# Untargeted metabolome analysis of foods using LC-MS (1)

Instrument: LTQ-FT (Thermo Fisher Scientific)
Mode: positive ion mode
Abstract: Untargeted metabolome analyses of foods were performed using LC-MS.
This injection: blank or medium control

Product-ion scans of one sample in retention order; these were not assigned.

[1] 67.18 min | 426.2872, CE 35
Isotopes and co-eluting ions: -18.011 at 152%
151.0022 9
212.9111 10
234.1606 14
247.2433 8
281.1092 11
338.2089 11
349.3999 11
351.2662 24
366.1852 36
367.9021 32
385.2797 28
390.2890 25
395.2682 11
398.2555 8
407.4550 42
408.3228 100
409.4875 10
417.7999 18

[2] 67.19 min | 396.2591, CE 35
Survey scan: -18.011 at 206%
128.0771 3
192.8694 3
198.1601 4
219.9853 6
241.2437 8
258.2592 4
280.2318 5
309.3142 9
335.6589 6
347.3064 4
350.2936 7
355.1166 21
356.7336 18
359.0479 3
360.1378 7
372.8444 4
378.2021 100
379.3349 45

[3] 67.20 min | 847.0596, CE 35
290.1870 100
320.2450 54
334.1050 22
427.1449 39
590.3416 32
752.0309 37
758.1194 26
820.2567 78
828.2954 21
829.1036 89
847.0636 94

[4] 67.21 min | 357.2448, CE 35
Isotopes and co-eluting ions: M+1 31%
315.8270 4
321.2444 8
339.2997 100

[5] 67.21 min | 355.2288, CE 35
149.0020 3
243.2694 4
246.0527 4
295.1710 3
297.0878 3
313.8279 36
337.2824 100

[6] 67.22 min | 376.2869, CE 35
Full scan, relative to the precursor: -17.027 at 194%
120.8973 4
144.9296 16
197.0409 19
199.1576 7
245.0616 12
248.0666 10
269.2819 6
304.8318 4
313.0287 7
340.1137 27
341.0163 16
358.7664 100

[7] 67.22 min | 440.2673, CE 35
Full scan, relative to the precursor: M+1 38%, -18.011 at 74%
173.1451 14
177.2212 14
277.2436 16
279.0289 14
308.1591 19
327.8196 14
362.6798 15
366.3799 15
385.0578 14
391.1921 17
397.1018 15
398.7513 45
412.3381 27
416.8206 18
420.0777 15
421.1337 19
422.2714 100
423.1475 18

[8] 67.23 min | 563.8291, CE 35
347.1977 31
391.9227 53
392.9196 36
416.0546 11
421.8618 22
453.1431 13
454.1572 30
473.6797 79
508.7312 42
510.3017 40
521.9399 13
526.0897 44
531.6306 100
545.3070 51
547.4057 29
550.8455 17

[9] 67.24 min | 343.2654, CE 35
240.2096 10
325.2383 100

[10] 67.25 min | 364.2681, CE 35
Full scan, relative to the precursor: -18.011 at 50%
120.9391 26
144.9158 5
174.9807 17
179.1830 5
199.2096 5
200.9356 8
239.0526 4
257.1514 17
259.3192 7
262.1082 20
268.1930 13
276.9660 4
293.2239 7
303.2476 7
305.9911 9
329.3618 11
346.2103 100
347.0942 32

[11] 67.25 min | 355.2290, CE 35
261.2151 5
309.2733 5
313.7615 47
337.2806 100
338.3447 5

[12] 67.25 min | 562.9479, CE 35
293.1255 15
319.3905 8
417.3610 25
427.0289 73
431.1836 31
465.0422 48
470.5660 84
481.9816 67
489.3688 18
519.3362 25
544.2150 32
545.3168 100

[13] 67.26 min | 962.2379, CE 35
831.3611 74
876.0026 77
877.7684 33
945.6779 21
947.3880 100

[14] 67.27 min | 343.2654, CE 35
240.2458 24
307.2714 4
308.3090 5
325.2703 100
326.0475 3

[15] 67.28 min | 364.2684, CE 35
148.9779 19
151.1989 13
176.8204 21
187.2101 32
213.0995 12
217.9501 26
235.1032 13
288.9547 15
292.0629 18
301.1658 17
315.1755 65
318.3002 14
323.2317 31
328.8579 31
333.3349 34
336.4178 21
346.2290 100
347.0529 48

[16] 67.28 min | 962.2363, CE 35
879.5475 13
926.2686 100

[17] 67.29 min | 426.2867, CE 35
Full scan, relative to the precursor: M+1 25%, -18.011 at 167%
132.9886 12
184.9613 11
191.1386 21
213.1450 19
217.1465 38
258.8447 15
281.1916 19
326.1650 8
335.8133 18
355.2227 12
357.3605 26
381.4474 29
383.3566 19
385.2105 42
385.8236 10
398.4099 17
408.1116 100
417.0901 16

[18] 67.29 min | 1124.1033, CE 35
589.6042 100
991.7617 69
1017.3992 57

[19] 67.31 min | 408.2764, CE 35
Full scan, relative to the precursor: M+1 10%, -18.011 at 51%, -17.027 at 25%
134.9678 27
156.8795 12
201.0651 19
233.2639 10
254.9126 34
285.2207 13
323.6786 24
334.2146 10
354.9258 11
355.7204 56
362.9945 45
365.3481 36
372.2364 45
373.0193 29
380.6775 14
390.1212 60
391.2247 100
392.8745 19

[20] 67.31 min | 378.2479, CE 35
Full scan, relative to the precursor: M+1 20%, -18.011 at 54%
113.0338 10
125.0243 25
144.8411 11
153.0822 13
161.1493 9
168.9988 10
171.0430 13
183.1118 13
196.9625 15
219.0802 12
255.1813 11
289.0359 17
292.9366 16
294.8591 47
342.2722 19
342.9128 46
360.1611 95
360.9714 100

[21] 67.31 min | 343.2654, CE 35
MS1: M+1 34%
185.0139 4
240.2794 17
325.2285 100

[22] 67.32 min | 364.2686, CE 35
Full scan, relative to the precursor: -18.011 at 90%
155.0811 10
156.9574 11
159.1133 16
267.1279 10
293.3496 14
307.2220 19
314.9986 37
320.1155 23
328.0374 67
332.9530 29
346.1402 100
347.1147 10

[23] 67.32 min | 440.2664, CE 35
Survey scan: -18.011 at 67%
179.1631 27
244.2790 16
265.0191 41
273.0463 68
276.9179 14
283.0850 16
289.1570 34
292.9853 31
356.3596 15
387.3468 11
391.1964 24
394.0421 37
397.8054 70
403.1301 31
404.1007 32
420.9364 45
422.3665 100
423.2400 21

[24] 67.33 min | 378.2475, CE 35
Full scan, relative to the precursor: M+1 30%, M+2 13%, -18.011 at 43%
134.9729 13
141.0027 7
147.0862 13
155.1703 17
168.9031 9
265.2530 8
269.1385 10
273.1343 7
289.3295 32
291.2847 16
304.0793 7
306.7237 10
329.1084 8
342.9184 22
346.7383 46
356.9951 13
360.3950 100
361.2797 60

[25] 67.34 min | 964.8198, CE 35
437.1319 100

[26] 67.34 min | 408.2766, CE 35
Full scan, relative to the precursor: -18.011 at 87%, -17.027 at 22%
196.9400 28
239.2220 25
241.2898 18
248.9725 12
254.1670 22
300.0441 8
337.2838 30
340.9169 3
354.7668 5
357.6825 13
362.3799 22
364.3071 50
372.2027 36
390.4774 100
391.4458 39

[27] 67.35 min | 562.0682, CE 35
251.2129 18
263.7396 15
283.0955 18
365.1723 17
388.2646 45
398.2793 11
417.3304 33
442.7865 13
453.3123 6
460.1698 12
473.6620 18
499.3543 44
500.1570 23
531.3000 50
532.1541 33
542.1180 100
543.4048 51
544.4428 60

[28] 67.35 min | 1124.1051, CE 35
465.8124 28
567.1388 100
582.7619 55
992.5457 86

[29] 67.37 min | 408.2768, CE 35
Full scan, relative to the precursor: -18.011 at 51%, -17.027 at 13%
152.9702 10
199.1291 16
215.0802 12
231.1803 13
238.7844 10
256.9963 10
258.1968 13
271.1614 22
289.1024 17
320.3741 35
336.7443 21
341.2492 9
348.7432 27
355.0577 24
372.1835 9
373.0912 20
390.3064 80
391.3599 100

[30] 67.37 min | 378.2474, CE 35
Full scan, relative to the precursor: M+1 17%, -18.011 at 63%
127.0602 15
133.1077 11
140.9996 9
144.8394 24
149.0509 12
153.1009 22
171.1324 15
183.1410 21
185.0498 14
216.0895 15
267.0734 9
289.0966 22
295.2610 22
311.3854 9
343.4055 14
354.9335 12
360.0843 100
361.0202 92

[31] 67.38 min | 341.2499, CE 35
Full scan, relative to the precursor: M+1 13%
305.3503 4
323.3151 100

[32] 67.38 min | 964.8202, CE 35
298.8699 100

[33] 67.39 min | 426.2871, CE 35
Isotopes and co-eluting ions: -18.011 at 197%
139.1001 36
187.1844 43
187.9722 15
188.9278 28
215.0992 14
223.2328 38
285.3267 23
339.4104 65
351.1474 22
363.2227 17
366.4221 15
385.0601 26
394.8376 32
405.2564 18
408.0877 100
409.3698 43
410.4581 20
417.2520 50

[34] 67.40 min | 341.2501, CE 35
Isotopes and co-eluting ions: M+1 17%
228.8630 5
299.8311 19
305.3310 21
323.3282 100

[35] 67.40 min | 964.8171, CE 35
472.4594 10
630.5191 17
836.2379 100
889.8323 35

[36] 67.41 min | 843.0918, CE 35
803.0834 25
825.0919 100

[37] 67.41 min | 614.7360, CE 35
359.1978 9
411.2153 48
518.1478 12
550.6258 9
552.7094 10
566.8491 15
571.2899 21
576.0229 54
577.9975 34
596.2300 100
597.4730 64

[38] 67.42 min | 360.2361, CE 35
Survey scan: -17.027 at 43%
113.0405 8
188.0321 9
230.1622 9
239.2809 10
248.2192 8
254.9966 14
271.0288 14
275.3223 8
289.1326 33
293.2651 12
307.3556 9
311.1033 36
325.2339 37
329.2278 10
341.3266 38
342.2474 100
343.1285 43
352.7808 9

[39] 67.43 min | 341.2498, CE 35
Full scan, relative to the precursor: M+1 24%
235.0840 4
247.2543 8
248.8178 4
279.2893 4
300.1114 6
305.2151 5
323.2910 100
325.2267 5

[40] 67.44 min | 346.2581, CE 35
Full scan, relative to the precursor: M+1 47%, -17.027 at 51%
155.1682 15
162.8490 14
164.9462 58
169.2206 11
180.8687 14
197.9431 9
215.9521 12
223.1379 26
229.1870 7
249.1096 15
249.8048 10
275.3128 45
293.2999 49
305.0900 10
310.2789 22
311.1055 23
328.4063 100
329.2236 35

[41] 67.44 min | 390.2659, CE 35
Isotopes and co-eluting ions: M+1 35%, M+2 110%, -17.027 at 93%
193.2044 8
198.7854 6
251.1554 6
267.1281 10
286.1178 10
288.9539 7
312.8245 18
318.1972 6
325.0261 8
327.2527 21
337.3628 14
341.3476 100
349.2246 11
354.7115 12
355.3283 81
358.9010 34
372.3827 27
373.1513 79

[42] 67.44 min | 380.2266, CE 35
130.9768 20
140.9729 30
155.1204 11
163.1778 30
245.9782 10
280.1673 9
292.2859 14
309.6937 53
329.1208 25
331.1343 17
334.8252 32
337.3528 10
351.4120 30
352.3434 46
356.9449 26
362.0561 100
362.9820 97
365.0854 14

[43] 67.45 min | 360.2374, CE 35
155.1098 9
193.0987 11
206.9911 39
209.0723 11
249.2469 11
262.9217 13
289.1634 23
297.0431 13
304.2191 8
311.0721 25
315.2976 10
316.2368 25
318.8616 12
324.8345 47
329.0018 19
342.2546 100
343.1783 88
346.1659 8

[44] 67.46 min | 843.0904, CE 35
501.3734 25
518.7245 11
599.2470 48
710.1238 100
784.0933 42

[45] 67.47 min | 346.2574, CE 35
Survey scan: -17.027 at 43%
107.1326 28
151.0615 25
181.1122 36
182.1052 45
217.2065 27
223.8076 60
226.1068 45
235.2282 65
249.8998 29
253.0650 30
260.9152 18
275.0798 19
293.1725 69
297.0665 44
303.1870 31
311.0431 100
328.2036 68
329.0539 33

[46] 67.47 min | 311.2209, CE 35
250.9499 4
253.1104 10
267.1945 4
269.8026 4
275.2329 12
293.2357 100

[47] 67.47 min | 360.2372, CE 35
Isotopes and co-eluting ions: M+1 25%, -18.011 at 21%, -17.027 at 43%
151.1378 10
171.1090 13
213.0477 8
218.9522 11
229.2239 8
231.0439 10
249.2535 9
251.1965 9
271.3082 14
275.1802 44
299.8501 8
307.1643 21
309.0679 14
310.7265 11
319.0892 22
324.7874 82
342.2580 100
343.1979 34

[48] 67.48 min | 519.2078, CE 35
372.0648 23
375.7648 17
386.9719 32
403.1964 43
463.5604 34
500.1625 37
501.1963 100

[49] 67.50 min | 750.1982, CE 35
438.9541 55
582.2476 100
673.2421 57

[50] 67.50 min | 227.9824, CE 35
166.9959 5
186.9214 100
207.5821 6

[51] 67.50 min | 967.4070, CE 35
821.6383 100
943.8594 34
957.1475 97

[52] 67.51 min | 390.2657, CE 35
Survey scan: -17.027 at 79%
110.9102 8
160.8624 6
197.2094 4
213.2680 6
312.9675 7
327.3013 4
337.3319 12
341.3439 64
344.0100 7
346.8801 6
348.9507 22
354.1287 9
355.0963 100
359.0957 20
371.0025 5
372.3954 62
373.2270 36
378.0881 5

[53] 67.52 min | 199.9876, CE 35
95.9132 6
99.9968 9
114.1553 6
158.8636 100
177.0525 20

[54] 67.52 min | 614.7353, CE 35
340.2513 18
437.1424 42
455.1942 47
463.0635 28
526.2173 78
534.6442 22
569.6878 37
570.8461 66
572.1370 74
586.7254 73
591.2735 74
595.0411 25
596.5370 100
597.1786 54

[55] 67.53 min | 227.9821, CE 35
163.0209 5
167.1689 7
168.0651 4
168.9510 9
170.0307 10
171.1286 8
182.1525 7
186.9341 100
192.1981 6
208.9792 18
210.0833 6
219.1745 3

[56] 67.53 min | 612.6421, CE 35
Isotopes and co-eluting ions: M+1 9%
216.0522 11
270.1106 14
324.9590 7
358.9655 35
482.0585 16
498.0818 27
517.5470 100
572.0433 11

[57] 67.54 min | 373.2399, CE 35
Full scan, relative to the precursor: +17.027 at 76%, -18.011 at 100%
119.1040 4
175.1493 13
201.2292 5
259.0430 5
260.9403 6
281.1075 24
310.3074 4
327.3680 13
332.0683 3
337.1483 11
355.2583 100
356.0222 8

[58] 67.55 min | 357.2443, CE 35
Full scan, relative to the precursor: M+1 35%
315.8190 3
321.2039 8
339.2336 100

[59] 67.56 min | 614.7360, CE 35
267.1762 28
329.3702 53
435.4405 100
439.2993 14
440.3174 9
468.3067 27
503.2689 13
565.1542 25
569.9455 70
570.6063 21
571.4173 39
576.1270 91
593.9553 23
596.1135 13
597.2624 35
599.9352 33

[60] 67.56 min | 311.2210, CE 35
145.1551 6
156.8396 5
206.9864 6
211.2278 11
235.2483 4
265.3073 14
267.3071 4
268.9287 3
275.2452 14
283.3260 5
287.9112 4
292.6878 5
293.3024 100

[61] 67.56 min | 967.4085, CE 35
328.7188 8
559.4702 38
866.4146 67
871.1135 85
959.3576 100

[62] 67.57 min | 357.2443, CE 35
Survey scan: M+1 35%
229.1619 7
251.2838 12
251.9482 3
285.3582 4
295.2768 3
328.2665 3
339.6987 8
341.2801 100

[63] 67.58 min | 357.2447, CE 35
315.9959 7
321.2467 6
339.3319 100

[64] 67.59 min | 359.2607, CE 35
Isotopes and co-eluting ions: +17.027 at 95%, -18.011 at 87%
323.3587 14
341.2169 100
342.3258 4

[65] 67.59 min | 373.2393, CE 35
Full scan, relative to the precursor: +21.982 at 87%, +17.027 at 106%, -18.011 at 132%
122.0708 15
124.9886 4
149.0558 5
208.2361 4
209.0198 4
229.2101 3
230.2415 16
265.1676 32
269.2264 5
281.2450 11
299.3022 23
319.3568 12
326.7754 18
334.8598 12
352.4169 12
355.1559 100
356.1340 29
361.4094 14

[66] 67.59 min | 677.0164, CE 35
500.4999 56
519.2623 100

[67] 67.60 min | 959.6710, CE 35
522.9428 64
597.3230 32
703.1755 56
842.0381 100
846.2046 57
948.6160 32

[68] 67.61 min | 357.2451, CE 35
316.0484 8
321.3448 13
339.2349 100

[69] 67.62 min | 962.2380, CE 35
400.9075 57
484.4457 100
523.2412 18
620.7796 12
648.1200 36
879.9393 43
902.5300 33
944.8251 11

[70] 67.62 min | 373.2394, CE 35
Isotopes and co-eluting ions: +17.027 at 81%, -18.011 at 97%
203.1977 5
204.9964 5
214.9556 4
227.1145 3
237.1713 3
265.2802 11
279.3391 6
287.1461 6
289.2498 3
309.2634 3
327.2238 15
330.1038 4
331.9627 4
337.2126 8
349.8109 4
355.2214 100

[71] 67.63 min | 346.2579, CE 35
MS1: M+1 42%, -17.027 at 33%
196.8493 7
210.9617 6
225.1885 8
251.1400 12
257.2392 14
271.1760 25
275.2662 53
282.0164 12
287.1462 11
293.3151 33
297.0854 12
301.1694 11
310.2603 22
315.1160 8
316.8040 12
328.1181 100
329.0156 50
337.1884 21

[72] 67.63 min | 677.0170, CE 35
237.8067 21
347.2243 11
505.3728 27
538.1854 37
540.8625 5
552.2812 3
567.8119 13
616.4912 4
641.3366 13
653.7023 7
659.7950 4
662.0422 18
667.7806 100

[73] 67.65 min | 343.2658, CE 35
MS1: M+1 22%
307.7529 4
325.2670 100
325.9137 3

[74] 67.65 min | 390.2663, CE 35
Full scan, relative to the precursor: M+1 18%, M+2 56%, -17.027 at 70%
153.0927 4
165.1096 3
175.0935 3
177.1059 7
197.1407 7
211.2528 8
273.0827 3
283.3191 7
288.2950 4
336.9521 6
341.3276 100
349.0896 6
355.2040 54
359.1115 20
367.1766 10
372.8942 83
381.0458 5
